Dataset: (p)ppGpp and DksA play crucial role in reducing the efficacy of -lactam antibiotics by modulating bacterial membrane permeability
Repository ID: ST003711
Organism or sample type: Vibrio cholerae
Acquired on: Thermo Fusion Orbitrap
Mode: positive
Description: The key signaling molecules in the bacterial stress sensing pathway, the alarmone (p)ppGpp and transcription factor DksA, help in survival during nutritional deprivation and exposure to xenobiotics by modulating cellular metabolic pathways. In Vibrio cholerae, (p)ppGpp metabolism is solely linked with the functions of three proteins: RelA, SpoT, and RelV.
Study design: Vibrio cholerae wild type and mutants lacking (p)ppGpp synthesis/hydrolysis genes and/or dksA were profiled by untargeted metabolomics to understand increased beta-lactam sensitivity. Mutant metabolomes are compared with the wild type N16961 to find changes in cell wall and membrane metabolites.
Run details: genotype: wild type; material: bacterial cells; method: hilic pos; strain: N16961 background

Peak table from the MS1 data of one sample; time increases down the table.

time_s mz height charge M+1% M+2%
424 574.721 3.0e4 - - -
424 458.770 2.9e4 - - -
424 140.918 1.7e4 - - -
424 357.240 1.5e4 - - -
425 432.851 1.0e5 - - -
425 488.836 9.8e4 - - -
425 406.827 9.8e4 - - -
425 614.808 9.8e4 - - -
425 570.763 9.3e4 - - -
425 768.696 9.2e4 - - -
425 608.718 9.0e4 - - -
425 79.990 8.9e4 - - -
425 474.784 8.7e4 - - -
425 294.880 8.5e4 - - -
425 376.826 8.3e4 - - -
425 634.761 8.3e4 - - -
425 350.783 8.0e4 - - -
425 336.872 7.8e4 - - -
425 446.762 7.7e4 - - -
425 770.694 7.1e4 - - -
425 672.717 7.0e4 - - -
425 534.805 6.9e4 - - -
425 278.866 6.7e4 - - -
425 336.853 6.7e4 - - -
425 572.742 6.7e4 - - -
425 322.875 6.6e4 - - -
425 448.760 6.5e4 - - -
425 194.905 6.5e4 - - -
425 360.812 6.4e4 - - -
425 210.873 6.3e4 - - -
425 516.812 6.3e4 - - -
425 672.698 6.3e4 - - -
425 268.837 6.3e4 - - -
425 634.743 6.2e4 - - -
425 554.768 6.0e4 - - -
425 534.786 5.8e4 - - -
425 414.763 5.7e4 - - -
425 434.830 5.6e4 - - -
425 572.761 5.6e4 - - -
425 474.802 5.5e4 - - -
425 408.824 5.2e4 - - -
425 770.675 5.2e4 - - -
425 728.761 4.9e4 - - -
425 610.852 4.8e4 - - -
425 458.789 4.7e4 - - -
425 116.891 4.5e4 - - -
425 526.773 4.3e4 - - -
425 610.717 4.2e4 - - -
425 510.742 4.2e4 - - -
425 808.630 4.2e4 - - -
425 408.806 4.1e4 - - -
425 506.783 4.1e4 - - -
425 616.769 4.0e4 - - -
425 536.784 4.0e4 - - -
425 772.673 3.7e4 - - -
425 462.793 3.7e4 - - -
425 606.739 3.7e4 - - -
425 656.723 3.4e4 - - -
425 312.845 3.4e4 - - -
425 316.803 3.3e4 - - -
425 654.724 3.3e4 - - -
425 512.740 3.3e4 - - -
425 448.741 3.2e4 - - -
425 810.629 3.0e4 - - -
425 608.737 3.0e4 - - -
425 674.697 2.8e4 - - -
425 317.115 2.7e4 - - -
425 574.740 2.7e4 - - -
425 294.929 2.7e4 - - -
425 404.751 2.6e4 - - -
425 450.739 2.6e4 - - -
425 612.696 2.2e4 - - -
425 644.713 2.2e4 - - -
425 708.675 2.2e4 - - -
425 710.654 2.1e4 - - -
425 406.749 1.7e4 - - -
425 98.926 1.6e4 - - -
427 114.894 9.8e4 - - -
427 512.874 9.4e4 - - -
427 416.895 8.0e4 - - -
427 136.920 5.4e4 - - -
427 136.960 5.2e4 - - -
427 636.740 4.2e4 - - -
427 552.810 4.0e4 - - -
427 618.768 2.7e4 - - -
427 320.858 2.4e4 - - -
427 364.816 2.3e4 - - -
427 556.767 2.3e4 - - -
427 176.905 2.0e4 - - -
427 457.271 1.6e4 - - -
427 746.630 1.6e4 - - -
427 273.110 1.4e4 - - -
429 358.854 5.5e4 - - -
429 400.882 4.4e4 - - -
429 396.790 4.3e4 - - -
429 456.830 4.3e4 - - -
429 470.864 4.0e4 - - -
429 456.812 3.1e4 - - -
434 142.948 1.0e5 - - -
434 438.916 9.5e4 - - -
